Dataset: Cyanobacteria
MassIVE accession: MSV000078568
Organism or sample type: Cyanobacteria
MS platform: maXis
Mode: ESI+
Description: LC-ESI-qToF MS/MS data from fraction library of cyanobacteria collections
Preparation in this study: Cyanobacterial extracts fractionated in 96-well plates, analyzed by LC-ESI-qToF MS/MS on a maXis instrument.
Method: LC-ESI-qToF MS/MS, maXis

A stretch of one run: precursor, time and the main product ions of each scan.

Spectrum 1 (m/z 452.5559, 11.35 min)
abundant, over 30%: m/z 55.9679 / 182.8136 / 188.9916 / 190.9967 / 203.7805 / 205.0722 / 208.0668 / 213.1611 / 228.2633 / 246.1001 / 304.2604 / 305.1531 / 318.0728 / 329.7480 / 371.1598 / 385.1681 / 413.3195 / 435.4303

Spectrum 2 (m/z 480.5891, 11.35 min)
abundant, over 30%: m/z 184.9211 / 203.1787 / 228.2633 / 256.2575 / 268.2914 / 271.3149 / 284.2961 / 290.2187 / 308.2793 / 343.1472 / 371.1752 / 390.8480 / 401.3472 / 435.2476 / 477.1716 / 477.2716 / 478.3132 / 478.5298

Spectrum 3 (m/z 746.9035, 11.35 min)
abundant, over 30%: m/z 709.3806 / 710.3833
less abundant, 10 to 30%: m/z 711.3787
low abundance, up to 10%: m/z 226.9513 / 631.4259 / 653.3152 / 693.3492 / 694.3539 / 695.3405 / 744.8314

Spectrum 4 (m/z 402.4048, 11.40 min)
abundant, over 30%: m/z 150.0908
less abundant, 10 to 30%: m/z 105.0714 / 132.0812 / 133.0613 / 146.0969 / 151.0890 / 158.9702 / 226.9543 / 265.9608 / 283.2669 / 292.1508 / 340.9829 / 343.2503 / 381.4006 / 399.2130 / 399.3150

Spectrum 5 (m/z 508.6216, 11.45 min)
abundant, over 30%: m/z 198.0494 / 226.9514 / 242.2882 / 256.2635 / 256.2907 / 284.2921 / 301.2176 / 318.7782 / 338.3835 / 349.0120 / 361.3201 / 374.8850 / 409.7921 / 440.1697 / 453.2076 / 469.3331 / 505.3993 / 506.5635

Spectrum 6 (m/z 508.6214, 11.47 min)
abundant, over 30%: m/z 158.9677 / 226.9546 / 254.2902 / 257.2691 / 270.3203 / 284.3253 / 314.2831 / 352.8173 / 353.8983 / 430.9240 / 438.2336 / 439.1532 / 464.0911 / 465.3308 / 494.0633 / 505.5374 / 506.5655 / 506.9369

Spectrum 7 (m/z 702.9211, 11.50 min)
abundant, over 30%: m/z 226.9520 / 362.9250 / 430.9157 / 498.8982 / 566.8818 / 698.9898
less abundant, 10 to 30%: m/z 121.0595 / 158.9649 / 228.9575 / 294.9427 / 431.9194 / 432.9165 / 634.8878 / 635.9289 / 670.4752 / 699.4862 / 699.9827 / 701.4030

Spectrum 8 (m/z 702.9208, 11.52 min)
abundant, over 30%: m/z 158.9664 / 226.9497 / 362.9259 / 430.9126 / 566.8829 / 698.9896 / 699.4859
less abundant, 10 to 30%: m/z 289.0944 / 477.7632 / 634.8740 / 700.0007 / 700.1097 / 700.3572 / 700.5448 / 701.3845
low abundance, up to 10%: m/z 133.0638 / 169.0563 / 420.2205

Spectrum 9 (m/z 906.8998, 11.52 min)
abundant, over 30%: m/z 226.9528 / 362.9244
less abundant, 10 to 30%: m/z 283.2604 / 294.9404 / 430.9123 / 566.8907 / 593.2413 / 634.8731 / 702.8625 / 770.8562 / 771.8458
low abundance, up to 10%: m/z 158.9669 / 243.9446 / 268.9340 / 498.9028 / 609.3196 / 903.5549 / 904.5671

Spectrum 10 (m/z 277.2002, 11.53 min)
abundant, over 30%: m/z 112.1117 / 122.0951 / 181.9644 / 201.0541 / 212.2122 / 215.1415 / 221.1106 / 254.0650 / 275.1240 / 275.1594

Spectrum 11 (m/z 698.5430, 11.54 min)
abundant, over 30%: m/z 158.9627 / 226.9521 / 430.9138
less abundant, 10 to 30%: m/z 307.1839 / 347.2297 / 360.8549 / 362.9240 / 364.9264 / 461.4208 / 498.9041 / 538.3451 / 566.8851 / 634.8724 / 665.4666 / 669.9712 / 690.6600 / 696.0152 / 696.5037

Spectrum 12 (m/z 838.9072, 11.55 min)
abundant, over 30%: m/z 226.9520 / 566.8915 / 702.8716
less abundant, 10 to 30%: m/z 158.9668 / 228.9619 / 291.1935 / 294.9395 / 362.9279 / 430.9165 / 498.9095 / 585.4496 / 634.8892 / 635.8795
low abundance, up to 10%: m/z 146.9838 / 151.0405 / 586.4435 / 703.8603 / 770.8466

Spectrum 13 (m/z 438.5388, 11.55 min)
abundant, over 30%: m/z 158.9706 / 186.8913 / 200.0793 / 226.9429 / 242.2874 / 254.8368 / 301.1727 / 302.1777 / 369.1657 / 370.1875 / 371.1620 / 373.8607 / 401.0053 / 436.7278 / 436.9691

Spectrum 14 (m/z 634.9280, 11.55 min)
abundant, over 30%: m/z 158.9638 / 226.9516 / 362.9259 / 430.9128
less abundant, 10 to 30%: m/z 227.9516 / 324.3219 / 363.9286 / 498.9051 / 631.4194 / 632.4399 / 633.1078 / 633.4162
low abundance, up to 10%: m/z 204.1021 / 294.9406 / 364.9340 / 402.3334 / 482.5258 / 510.5642

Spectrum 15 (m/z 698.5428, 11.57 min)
abundant, over 30%: m/z 158.9663 / 226.9509 / 430.9209 / 566.8915 / 696.6075
less abundant, 10 to 30%: m/z 228.9580 / 294.9394 / 312.2913 / 362.9283 / 432.9250 / 449.9116 / 479.5167 / 498.8991 / 524.7991 / 566.2892 / 687.9951 / 695.1526 / 696.6523

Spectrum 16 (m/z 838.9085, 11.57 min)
abundant, over 30%: m/z 158.9644 / 226.9528 / 291.1929 / 430.9133 / 634.8812 / 702.8596
less abundant, 10 to 30%: m/z 215.1819 / 362.9230 / 371.2819 / 466.5328 / 551.5078 / 563.4626 / 566.8951 / 567.8934 / 585.4522 / 586.4464 / 770.8849 / 771.4729

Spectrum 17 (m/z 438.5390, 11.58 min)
abundant, over 30%: m/z 301.1769 / 371.1628 / 389.4284
less abundant, 10 to 30%: m/z 107.9659 / 184.8910 / 196.8657 / 226.9600 / 239.0887 / 254.1818 / 273.1433 / 282.3156 / 286.3125 / 302.2223 / 367.1903 / 373.2400 / 396.1092 / 406.2290 / 435.2676

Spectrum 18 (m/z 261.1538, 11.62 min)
abundant, over 30%: m/z 90.0050 / 178.9871 / 180.9908 / 185.0532 / 185.1101 / 191.8663 / 243.8973 / 258.1566 / 259.0226 / 259.0645 / 259.1149 / 259.2869

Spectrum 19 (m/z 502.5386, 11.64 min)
abundant, over 30%: m/z 226.9485 / 228.9576 / 301.1715 / 388.8490 / 395.3667 / 500.5204
less abundant, 10 to 30%: m/z 112.0751 / 194.8928 / 215.1807 / 227.9647 / 254.9869 / 295.9399 / 320.8476 / 364.9305 / 369.1700 / 371.1725 / 437.2263 / 499.4529

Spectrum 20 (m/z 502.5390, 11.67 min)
abundant, over 30%: m/z 184.8868 / 226.9499 / 437.2399 / 500.5162
less abundant, 10 to 30%: m/z 158.9883 / 185.8892 / 216.9414 / 219.1718 / 227.9542 / 228.9565 / 253.8821 / 294.9341 / 337.1949 / 363.9292 / 437.1705 / 499.4036 / 499.5015 / 500.3609

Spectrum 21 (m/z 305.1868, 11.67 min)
abundant, over 30%: m/z 158.9614 / 172.0017 / 205.0848 / 249.1450 / 249.9089 / 253.2071 / 287.1193 / 303.1004 / 303.1299 / 303.1655 / 303.1898 / 303.2279

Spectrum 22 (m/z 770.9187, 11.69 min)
abundant, over 30%: m/z 226.9499 / 498.8991 / 566.8874 / 634.8741
less abundant, 10 to 30%: m/z 158.9644 / 294.9389 / 362.9260 / 430.9104 / 431.9136 / 702.8669
low abundance, up to 10%: m/z 160.8418 / 227.9592 / 291.1976 / 423.7801 / 437.1474 / 494.5595 / 631.8113 / 691.3607

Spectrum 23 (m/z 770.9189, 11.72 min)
abundant, over 30%: m/z 158.9641 / 226.9500 / 362.9257 / 498.9017 / 566.8894 / 634.8753
less abundant, 10 to 30%: m/z 430.9178 / 431.9213 / 567.8916 / 702.8655 / 766.7165
low abundance, up to 10%: m/z 247.8285 / 338.3446 / 480.5096 / 540.9026 / 678.6949 / 699.4958 / 768.6311

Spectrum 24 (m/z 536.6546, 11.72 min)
abundant, over 30%: m/z 91.0557 / 135.1441 / 226.9523 / 267.8113 / 271.3138 / 271.3367 / 336.9207 / 363.8035 / 371.6837 / 403.0536 / 465.8355 / 471.8030 / 492.5540 / 527.3676 / 533.3497 / 533.5611 / 534.3505 / 534.5618

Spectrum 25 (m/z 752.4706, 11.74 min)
abundant, over 30%: m/z 227.0064 / 709.5485 / 710.5547 / 711.5469
less abundant, 10 to 30%: m/z 228.0043 / 448.0023 / 694.5294 / 712.5558 / 713.5516
low abundance, up to 10%: m/z 171.1571 / 277.2394 / 363.0166 / 450.9728 / 456.9561 / 687.5865 / 695.5073 / 714.5610 / 750.0483

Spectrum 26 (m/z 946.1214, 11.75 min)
abundant, over 30%: m/z 201.0035 / 227.0046 / 363.0095 / 467.6516 / 468.6566 / 494.6912 / 556.9911
less abundant, 10 to 30%: m/z 144.0982 / 159.0037 / 223.2570 / 334.2827 / 433.2222 / 522.7187 / 523.7236 / 577.3558 / 579.4858 / 667.0806 / 943.9056

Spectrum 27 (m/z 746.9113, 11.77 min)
abundant, over 30%: m/z 709.5464 / 710.5493 / 745.0010
less abundant, 10 to 30%: m/z 201.0118 / 227.0067 / 499.0128 / 711.5549
low abundance, up to 10%: m/z 134.0494 / 172.1059 / 184.9290 / 259.1810 / 320.9363 / 339.1467 / 340.0269 / 371.2542 / 431.0701 / 576.5230 / 743.6097

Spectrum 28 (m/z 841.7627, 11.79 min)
abundant, over 30%: m/z 227.0075 / 291.2634 / 431.0185
less abundant, 10 to 30%: m/z 158.9998 / 228.0069 / 292.2659 / 363.0156 / 567.0244 / 585.5867 / 586.5919 / 635.0278 / 703.0266
low abundance, up to 10%: m/z 295.2036 / 337.9456 / 438.2550 / 499.0232 / 551.6454 / 587.5983

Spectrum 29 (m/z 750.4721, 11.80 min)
abundant, over 30%: m/z 709.5460 / 710.5513 / 711.5441
less abundant, 10 to 30%: m/z 158.9996 / 227.0041 / 693.5174 / 712.5541 / 713.5601 / 747.0249 / 748.0272
low abundance, up to 10%: m/z 160.0103 / 392.2981 / 431.0088 / 567.0384 / 631.5823 / 694.5217 / 696.5123 / 709.8275

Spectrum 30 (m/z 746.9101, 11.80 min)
abundant, over 30%: m/z 709.5494 / 710.5480
less abundant, 10 to 30%: m/z 159.0009 / 227.0033 / 431.0117 / 635.3341 / 693.5229 / 709.6262 / 745.0055
low abundance, up to 10%: m/z 174.9795 / 242.9828 / 462.9739 / 474.0709 / 507.0745 / 508.7206 / 517.2628 / 607.3998 / 743.7538

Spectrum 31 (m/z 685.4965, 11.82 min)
abundant, over 30%: m/z 159.0422 / 207.1556 / 207.1957 / 227.0619 / 241.0190 / 283.3542 / 296.9802 / 311.0561 / 313.0744 / 349.1652 / 380.1051 / 429.2910 / 570.6686 / 606.5155 / 637.0679 / 677.7229 / 682.9955 / 683.7579

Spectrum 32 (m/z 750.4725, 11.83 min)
abundant, over 30%: m/z 709.7209 / 710.7288 / 711.7278 / 712.7303 / 747.2107 / 748.2036
less abundant, 10 to 30%: m/z 227.0559 / 303.3461 / 431.1295 / 448.1174 / 467.7612 / 494.7997 / 693.6907 / 695.6761 / 737.8344
low abundance, up to 10%: m/z 159.0414 / 363.1055 / 496.8139

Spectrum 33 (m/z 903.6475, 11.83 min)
abundant, over 30%: m/z 227.0604 / 363.0986
less abundant, 10 to 30%: m/z 159.0410 / 363.1264 / 431.1291 / 499.1528 / 503.4911 / 520.4899 / 531.4990 / 567.1594 / 703.2015 / 771.2237 / 885.9529
low abundance, up to 10%: m/z 466.7533 / 467.7569 / 547.5464 / 625.1470 / 902.0157

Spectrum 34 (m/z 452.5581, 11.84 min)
abundant, over 30%: m/z 113.1515 / 191.0652 / 200.1991 / 200.9574 / 217.0284 / 227.0647 / 261.1542 / 269.0940 / 301.3217 / 328.0415 / 352.9845 / 409.2119

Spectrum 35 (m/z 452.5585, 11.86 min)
abundant, over 30%: m/z 189.0717 / 227.0588 / 228.0677 / 450.6730
less abundant, 10 to 30%: m/z 134.1554 / 140.8230 / 159.0400 / 187.1319 / 217.0322 / 260.1599 / 315.2568 / 317.3576 / 339.2061 / 380.3770 / 385.4266 / 402.9744 / 412.6981 / 450.5056

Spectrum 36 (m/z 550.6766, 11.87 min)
abundant, over 30%: m/z 108.0213 / 159.0405 / 191.0679 / 207.2034 / 225.1523 / 244.0694 / 254.2582 / 257.2281 / 287.2812 / 413.1106 / 492.7900 / 507.6581 / 507.8150 / 533.5064 / 540.7906 / 548.6091 / 548.8935 / 549.0919

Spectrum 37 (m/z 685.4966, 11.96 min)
abundant, over 30%: m/z 159.0036 / 227.0059 / 683.5977

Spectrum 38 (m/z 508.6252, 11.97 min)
abundant, over 30%: m/z 157.0462 / 159.0040 / 227.0048 / 229.0063 / 271.0380 / 275.0006 / 279.7772 / 295.0470 / 305.9661 / 371.2539 / 439.2594 / 441.1080 / 441.3958 / 449.9044 / 477.3362 / 502.5637 / 505.4411 / 506.6915

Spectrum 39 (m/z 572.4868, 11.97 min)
abundant, over 30%: m/z 279.2600
less abundant, 10 to 30%: m/z 280.2650 / 315.3033 / 569.4478
low abundance, up to 10%: m/z 111.0281 / 159.0077 / 227.0067 / 278.9522 / 279.2971 / 303.9642 / 318.8937 / 371.2479 / 437.2641 / 531.6729 / 532.4263 / 540.9907 / 569.5780 / 570.4589

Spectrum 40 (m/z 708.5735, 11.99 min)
abundant, over 30%: m/z 439.2021 / 495.2655 / 496.2670 / 551.3281 / 663.4497 / 664.4570
less abundant, 10 to 30%: m/z 497.2665 / 552.3304 / 607.3899
low abundance, up to 10%: m/z 226.9476 / 362.9216 / 553.3391 / 608.4026 / 609.4009 / 665.4548 / 666.4457 / 705.4755 / 706.4738

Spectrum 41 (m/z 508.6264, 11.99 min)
abundant, over 30%: m/z 171.0583 / 226.9483 / 255.2696 / 256.3048 / 259.1152 / 279.8721 / 284.2895 / 371.1570 / 441.3057 / 466.4967 / 504.5265 / 506.5286 / 506.5668
less abundant, 10 to 30%: m/z 226.2845 / 271.3139 / 456.3093 / 474.2901 / 506.3294

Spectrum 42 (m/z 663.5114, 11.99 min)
abundant, over 30%: m/z 439.1999 / 495.2648 / 496.2671
less abundant, 10 to 30%: m/z 226.9512 / 262.2575 / 362.9281 / 383.1332 / 389.8816 / 430.9063 / 440.2031 / 441.2054 / 551.3331 / 598.3998 / 607.3862 / 609.3864 / 661.4579
low abundance, up to 10%: m/z 363.1685 / 497.2623

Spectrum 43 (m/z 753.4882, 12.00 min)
abundant, over 30%: m/z 685.4336 / 686.4348
less abundant, 10 to 30%: m/z 226.9492 / 687.4416 / 709.3776 / 710.3826 / 711.3792 / 712.3759
low abundance, up to 10%: m/z 158.9639 / 293.2108 / 320.8623 / 334.3179 / 408.3550 / 504.9288 / 683.4374 / 685.7144 / 687.1221 / 750.5055

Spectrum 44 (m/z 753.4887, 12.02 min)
abundant, over 30%: m/z 685.4359 / 686.4370
less abundant, 10 to 30%: m/z 687.4436 / 709.3829
low abundance, up to 10%: m/z 94.0655 / 226.9482 / 232.9764 / 419.7546 / 447.9029 / 673.9225 / 686.1069 / 688.4516 / 710.3792 / 711.3793 / 712.3855 / 713.3746 / 726.4578 / 750.5144

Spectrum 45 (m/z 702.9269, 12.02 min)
abundant, over 30%: m/z 158.9643 / 226.9527 / 362.9262 / 430.9131 / 495.2651 / 663.4534 / 701.4081
less abundant, 10 to 30%: m/z 431.9142 / 439.2015 / 498.8979 / 551.3239 / 698.9876 / 699.4913
low abundance, up to 10%: m/z 364.9409 / 466.5396 / 566.8848 / 685.4293 / 700.3636

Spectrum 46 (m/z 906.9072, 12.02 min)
abundant, over 30%: m/z 226.9516
less abundant, 10 to 30%: m/z 241.1766 / 243.1228 / 362.9248 / 430.9085 / 498.8995 / 566.8871 / 631.8364 / 634.8809 / 702.8595 / 770.8578 / 771.8464 / 904.5670
low abundance, up to 10%: m/z 245.0980 / 249.1517 / 635.8846 / 663.4539 / 665.4666

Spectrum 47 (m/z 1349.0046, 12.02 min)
abundant, over 30%: m/z 685.4343 / 686.4379
less abundant, 10 to 30%: m/z 687.4417
low abundance, up to 10%: m/z 226.9531 / 362.9456 / 374.9283 / 430.9077 / 431.9219 / 633.1075 / 678.6577 / 683.4251 / 685.5767 / 687.5359 / 687.6106 / 688.4385 / 703.4484 / 713.5596 / 903.4552

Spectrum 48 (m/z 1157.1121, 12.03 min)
abundant, over 30%: m/z 494.5649 / 495.5685
less abundant, 10 to 30%: m/z 226.9536 / 498.8998
low abundance, up to 10%: m/z 158.9621 / 273.1390 / 362.9216 / 465.2295 / 494.2596 / 496.5699 / 571.2322 / 577.5085 / 607.3894 / 663.4460 / 665.4666 / 686.4354 / 964.6863 / 1090.2777

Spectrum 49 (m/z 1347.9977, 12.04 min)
abundant, over 30%: m/z 685.4373 / 686.4399
low abundance, up to 10%: m/z 355.1750 / 362.9464 / 428.0483 / 428.8886 / 526.0620 / 576.8550 / 608.8117 / 634.8951 / 645.1834 / 665.4713 / 685.3107 / 687.4510 / 726.4662 / 825.4265 / 1198.6587 / 1345.2921

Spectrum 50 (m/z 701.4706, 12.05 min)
abundant, over 30%: m/z 158.9633 / 226.9503 / 362.9243 / 430.9137 / 498.8986 / 566.8934 / 698.4843 / 698.9791 / 699.4959
less abundant, 10 to 30%: m/z 132.9876 / 294.9379 / 301.1780 / 432.9120 / 462.4064 / 686.1973 / 686.4215 / 687.5795 / 699.5866

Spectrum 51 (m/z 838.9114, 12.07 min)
abundant, over 30%: m/z 173.0803 / 226.9514 / 362.9257
less abundant, 10 to 30%: m/z 158.9663 / 228.9545 / 294.9401 / 430.9142 / 566.8887 / 634.8763 / 702.8637
low abundance, up to 10%: m/z 175.1223 / 227.9565 / 291.1973 / 431.1166 / 586.4590 / 686.4279 / 704.8779 / 770.8350

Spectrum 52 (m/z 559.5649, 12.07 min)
abundant, over 30%: m/z 145.1910 / 148.9801 / 158.9615 / 216.9205 / 226.9463 / 294.9422 / 308.8759 / 333.4103 / 353.0552 / 364.1947 / 405.9956 / 413.4879 / 466.2783 / 475.2070 / 490.8994 / 556.8049 / 556.8549 / 557.3562

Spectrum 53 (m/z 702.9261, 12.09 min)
abundant, over 30%: m/z 159.0046 / 227.0098 / 363.0196 / 431.0227
less abundant, 10 to 30%: m/z 295.0099 / 433.0273 / 439.3207 / 495.3877 / 499.0284 / 551.4707 / 607.5453 / 633.2682 / 635.0352 / 663.6146 / 683.7230 / 700.1893
low abundance, up to 10%: m/z 217.1670 / 364.0243

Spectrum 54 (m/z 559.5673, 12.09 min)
abundant, over 30%: m/z 97.1286 / 218.9745 / 254.2166 / 269.9479 / 277.2528 / 279.1849 / 307.3499 / 312.3738 / 352.9786 / 353.1813 / 407.9888 / 425.9715 / 471.1354 / 502.6588 / 524.0866 / 551.2059 / 556.5174 / 556.7359

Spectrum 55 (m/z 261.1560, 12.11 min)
abundant, over 30%: m/z 73.0231 / 123.9086 / 135.1261 / 179.0764 / 191.0748 / 193.1772 / 204.1743 / 217.1797 / 245.1768 / 252.1353 / 259.1555 / 259.2301 / 259.2544 / 259.2841

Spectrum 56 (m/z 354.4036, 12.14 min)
abundant, over 30%: m/z 90.9942 / 112.1426 / 119.1143 / 135.0867 / 143.8766 / 195.0601 / 211.2635 / 221.0329 / 227.0084 / 232.0226 / 288.2332 / 296.3619 / 308.3387 / 312.1247

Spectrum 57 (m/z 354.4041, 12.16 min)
abundant, over 30%: m/z 109.1029 / 126.1268 / 216.9241 / 226.9528 / 272.9742 / 277.1790 / 284.8078 / 285.0732 / 288.1085 / 298.3103 / 309.1023 / 334.2091 / 336.3530 / 337.3674 / 338.3400 / 339.3841 / 343.1853 / 352.1684

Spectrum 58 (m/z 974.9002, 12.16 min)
abundant, over 30%: m/z 226.9514 / 362.9227 / 430.9117
less abundant, 10 to 30%: m/z 146.1200 / 158.9608 / 292.9283 / 294.9426 / 466.5303 / 498.8878 / 566.8829 / 568.8796 / 634.8731 / 702.8573 / 770.8553 / 772.8762 / 838.8495 / 843.6935 / 906.8382

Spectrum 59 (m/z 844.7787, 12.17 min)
abundant, over 30%: m/z 841.6869 / 842.6934
less abundant, 10 to 30%: m/z 226.9530 / 291.1944 / 301.1752 / 430.9082 / 585.4496 / 586.4506 / 587.4595
low abundance, up to 10%: m/z 242.9275 / 256.3011 / 293.2042 / 301.2183 / 498.9107 / 547.4931 / 575.8256 / 588.4672 / 704.8621

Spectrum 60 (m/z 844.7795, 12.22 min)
abundant, over 30%: m/z 291.1909 / 841.6869 / 842.6898
less abundant, 10 to 30%: m/z 226.9543 / 292.1978 / 585.4503 / 586.4467 / 587.4585
low abundance, up to 10%: m/z 158.9668 / 293.1986 / 294.2149 / 298.1259 / 353.2678 / 362.9324 / 430.9123 / 439.1547 / 642.9309 / 840.6757
